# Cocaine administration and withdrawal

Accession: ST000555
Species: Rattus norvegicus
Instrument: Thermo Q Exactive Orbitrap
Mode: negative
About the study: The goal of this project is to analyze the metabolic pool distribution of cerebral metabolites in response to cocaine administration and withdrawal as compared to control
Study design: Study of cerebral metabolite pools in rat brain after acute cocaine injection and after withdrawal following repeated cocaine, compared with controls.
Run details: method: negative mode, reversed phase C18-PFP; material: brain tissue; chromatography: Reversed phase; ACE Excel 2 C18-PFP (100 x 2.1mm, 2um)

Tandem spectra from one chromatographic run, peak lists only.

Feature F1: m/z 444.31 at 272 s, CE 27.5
major [20-100%]:
426.20	400.27	146.03	314.25	128.02	315.17	271.18	427.38	225.06
moderate [5-20%]:
401.32	181.03	382.18	272.20	385.15
minor [0-5%]:
425.19	399.13	355.36	383.39

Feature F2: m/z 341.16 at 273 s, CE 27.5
major [20-100%]:
223.08
moderate [5-20%]:
297.08	298.30
minor [0-5%]:
241.16

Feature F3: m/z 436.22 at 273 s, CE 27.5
major [20-100%]:
392.29	340.09	271.98	391.10	393.07	419.10	377.25	150.97	232.97	123.99	408.31	418.17	331.03	376.14	298.29	360.23	299.10	207.01

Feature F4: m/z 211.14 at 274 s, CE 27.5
major [20-100%]:
153.99	167.05

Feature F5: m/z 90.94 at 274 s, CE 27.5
major [20-100%]:
90.89
moderate [5-20%]:
70.99
minor [0-5%]:
88.88	58.95

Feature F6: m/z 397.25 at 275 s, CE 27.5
major [20-100%]:
353.12	352.39	379.23	376.02	304.92	334.98	344.33	356.04	321.15	317.95	279.26	395.04	378.25	354.05	369.17
moderate [5-20%]:
299.33	397.08	301.14

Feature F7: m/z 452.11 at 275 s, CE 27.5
major [20-100%]:
154.08	297.19
minor [0-5%]:
433.23

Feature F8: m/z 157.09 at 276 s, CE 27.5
major [20-100%]:
157.05

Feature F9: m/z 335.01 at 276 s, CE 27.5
major [20-100%]:
294.88	317.28	291.33
moderate [5-20%]:
275.30	290.26	316.07	257.22	272.25	273.20	233.26
minor [0-5%]:
250.20	187.01	306.16	312.99	296.00	241.12

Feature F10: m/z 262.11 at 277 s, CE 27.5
major [20-100%]:
180.95	79.92
moderate [5-20%]:
181.92
minor [0-5%]:
205.09

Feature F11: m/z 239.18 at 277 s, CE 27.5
major [20-100%]:
221.14	129.04
moderate [5-20%]:
222.12	195.08
minor [0-5%]:
82.95	110.98	177.13	137.01

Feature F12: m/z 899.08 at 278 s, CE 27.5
major [20-100%]:
885.65	884.43	849.08	882.04
moderate [5-20%]:
886.54	748.02	880.85	878.79	888.71	852.71	879.70	738.35	742.07	854.12	787.36	772.61	736.26	867.02

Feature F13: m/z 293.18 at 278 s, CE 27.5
major [20-100%]:
236.17	221.12

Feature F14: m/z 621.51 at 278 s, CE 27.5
major [20-100%]:
535.38	559.49	603.47	536.51	560.47	604.39
minor [0-5%]:
233.09	487.40

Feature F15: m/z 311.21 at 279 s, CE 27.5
major [20-100%]:
249.21	293.18
moderate [5-20%]:
250.21	294.28

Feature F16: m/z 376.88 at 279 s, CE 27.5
major [20-100%]:
314.98
moderate [5-20%]:
358.82	302.16

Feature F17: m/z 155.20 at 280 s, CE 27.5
major [20-100%]:
155.20
minor [0-5%]:
136.97	126.90	111.04	113.00	127.89	146.13	110.07	124.97	112.09

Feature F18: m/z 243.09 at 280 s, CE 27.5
major [20-100%]:
124.96	169.10

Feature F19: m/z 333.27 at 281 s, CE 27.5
major [20-100%]:
287.22	285.15	288.24
moderate [5-20%]:
286.17	205.18	315.29	314.40
minor [0-5%]:
217.11	203.12	259.28	283.25

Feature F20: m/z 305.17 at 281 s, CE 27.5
major [20-100%]:
277.11
moderate [5-20%]:
278.09
minor [0-5%]:
249.08	261.09	250.14	263.08

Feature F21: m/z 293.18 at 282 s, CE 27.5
major [20-100%]:
236.05	221.10	193.17	249.14

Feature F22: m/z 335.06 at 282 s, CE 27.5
major [20-100%]:
273.23	317.21	291.24	294.97
moderate [5-20%]:
274.29	318.26	316.60	271.20
minor [0-5%]:
299.23	292.29

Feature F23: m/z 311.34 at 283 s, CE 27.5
major [20-100%]:
249.21	293.23
moderate [5-20%]:
250.31	294.17

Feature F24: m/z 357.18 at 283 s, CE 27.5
major [20-100%]:
314.20
moderate [5-20%]:
313.38	339.17
minor [0-5%]:
297.28

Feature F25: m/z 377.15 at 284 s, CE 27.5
major [20-100%]:
297.29
moderate [5-20%]:
298.35

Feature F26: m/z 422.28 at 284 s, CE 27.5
major [20-100%]:
316.13	123.96	256.19	231.89
moderate [5-20%]:
203.00	317.22	256.95	377.33	406.33	405.18	392.18
minor [0-5%]:
150.98	404.17	378.22	314.32	403.14

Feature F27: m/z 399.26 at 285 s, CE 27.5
major [20-100%]:
294.88	381.07
moderate [5-20%]:
355.08	354.11	382.14	380.24	293.12	339.37	383.18	372.01	376.95	307.09	353.10	371.01
minor [0-5%]:
316.21	153.88	277.23	399.40

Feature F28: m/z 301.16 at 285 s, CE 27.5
major [20-100%]:
227.15

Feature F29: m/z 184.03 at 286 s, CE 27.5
major [20-100%]:
139.03	165.06	88.99
moderate [5-20%]:
154.93	166.97	135.02	167.94	69.00	141.03	109.19	140.08	71.13
minor [0-5%]:
101.10	112.88	165.91	96.95	124.13	56.98

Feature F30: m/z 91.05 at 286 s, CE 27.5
major [20-100%]:
90.99
moderate [5-20%]:
70.99	88.93
minor [0-5%]:
59.04	60.98

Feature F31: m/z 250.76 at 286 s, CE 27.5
major [20-100%]:
206.62
moderate [5-20%]:
233.06	188.93	235.18	187.17	205.15	207.34	249.12	137.90	218.18	208.87	179.19	178.07	221.98
minor [0-5%]:
180.25	232.00	236.03	120.92

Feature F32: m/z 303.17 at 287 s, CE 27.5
major [20-100%]:
231.14
moderate [5-20%]:
259.10

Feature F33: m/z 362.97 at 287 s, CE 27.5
major [20-100%]:
318.94

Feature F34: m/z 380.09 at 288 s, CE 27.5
major [20-100%]:
347.99

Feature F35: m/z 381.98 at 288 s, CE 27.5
major [20-100%]:
349.96	348.97

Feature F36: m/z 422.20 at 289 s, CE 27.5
major [20-100%]:
316.08	256.07	123.91
moderate [5-20%]:
317.23	232.00	202.98
minor [0-5%]:
257.05	151.00

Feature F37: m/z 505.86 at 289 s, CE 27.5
major [20-100%]:
444.23	487.32	400.91	343.16
moderate [5-20%]:
325.28	488.42	461.16	443.31	462.18
minor [0-5%]:
326.29	344.28	460.54	422.16	418.85	473.01	469.33

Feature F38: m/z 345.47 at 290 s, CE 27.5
major [20-100%]:
281.48	282.43	280.35	325.45	326.42
moderate [5-20%]:
324.55	271.18	283.43
minor [0-5%]:
327.51	313.22

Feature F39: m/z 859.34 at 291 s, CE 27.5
major [20-100%]:
844.86	842.55	846.97	846.34
moderate [5-20%]:
843.71	838.52	840.71	840.01
minor [0-5%]:
827.10	848.21	836.44	788.27

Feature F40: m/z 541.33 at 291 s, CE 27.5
major [20-100%]:
379.29	380.30
moderate [5-20%]:
361.25	524.42	508.11	497.20
minor [0-5%]:
421.36	523.22	522.24

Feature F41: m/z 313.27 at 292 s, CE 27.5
major [20-100%]:
251.23	295.18
moderate [5-20%]:
252.19	296.24

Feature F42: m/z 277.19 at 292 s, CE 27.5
major [20-100%]:
233.18	205.15
moderate [5-20%]:
234.15
minor [0-5%]:
221.16	206.13

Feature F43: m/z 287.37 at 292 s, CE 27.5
major [20-100%]:
269.14
moderate [5-20%]:
270.17	267.25	251.18	171.15

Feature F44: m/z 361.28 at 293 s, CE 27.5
major [20-100%]:
299.23	343.24	317.24	300.25
moderate [5-20%]:
344.36	318.33

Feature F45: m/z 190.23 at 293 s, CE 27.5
major [20-100%]:
190.18
moderate [5-20%]:
189.45

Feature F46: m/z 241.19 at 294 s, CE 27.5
major [20-100%]:
128.96	223.10
moderate [5-20%]:
110.98
minor [0-5%]:
197.20	195.20	224.20

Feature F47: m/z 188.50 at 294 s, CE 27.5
major [20-100%]:
188.37
minor [0-5%]:
169.17	170.31	125.07

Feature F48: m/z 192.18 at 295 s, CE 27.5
major [20-100%]:
191.14	192.24

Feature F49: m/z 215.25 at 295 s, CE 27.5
major [20-100%]:
197.11	169.08
moderate [5-20%]:
198.16	179.07	170.11
minor [0-5%]:
171.14

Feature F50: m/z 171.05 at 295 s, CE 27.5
major [20-100%]:
171.02
minor [0-5%]:
127.04	153.03

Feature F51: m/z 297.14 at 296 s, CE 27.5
major [20-100%]:
151.01	225.12
minor [0-5%]:
179.11	241.06

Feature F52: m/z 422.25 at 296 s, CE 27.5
major [20-100%]:
316.10	123.92	256.07	203.01	232.07
moderate [5-20%]:
317.14	406.22
minor [0-5%]:
314.29	231.17	229.06	150.94	407.14	233.04	394.18

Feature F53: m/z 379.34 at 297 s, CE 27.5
major [20-100%]:
335.17	306.29	334.24	343.37	307.27	361.41	360.33	153.91
moderate [5-20%]:
315.92	305.27	233.09	142.99	336.23	273.05	311.34	308.30	300.20	309.26

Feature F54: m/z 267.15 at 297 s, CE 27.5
major [20-100%]:
223.17	249.23	179.16	157.03
moderate [5-20%]:
181.17	224.21	248.31	222.24	195.18	180.24	167.00	169.11	205.05
minor [0-5%]:
155.16	85.03	122.09	156.05	250.22

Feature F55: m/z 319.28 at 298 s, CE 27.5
major [20-100%]:
301.20	275.08
moderate [5-20%]:
302.27	257.16
minor [0-5%]:
119.84	276.26	285.17

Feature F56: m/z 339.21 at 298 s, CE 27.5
major [20-100%]:
277.19	321.28	265.15
moderate [5-20%]:
278.24	322.22	295.23	182.92
minor [0-5%]:
294.06	237.08	221.12

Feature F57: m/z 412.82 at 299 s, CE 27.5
major [20-100%]:
369.05

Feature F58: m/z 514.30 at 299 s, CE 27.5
major [20-100%]:
514.34
moderate [5-20%]:
496.28	353.31
minor [0-5%]:
371.31	354.26	497.30	369.21	370.41	412.44	512.38	450.34	414.41	372.38	335.26	495.10	351.25	430.39	432.51

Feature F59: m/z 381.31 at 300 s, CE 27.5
major [20-100%]:
347.88
moderate [5-20%]:
363.46	304.99	295.20	307.26	154.26	352.20	274.85	353.18	364.40	306.31	236.21	337.28	319.47	321.48	327.36
minor [0-5%]:
349.11	336.25

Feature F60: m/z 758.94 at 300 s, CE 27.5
major [20-100%]:
447.42	380.31	714.56	379.33	439.19	560.79	627.51	532.50	543.49	724.74	511.21	672.49	562.48	375.60
moderate [5-20%]:
713.74	605.14	681.56	355.42
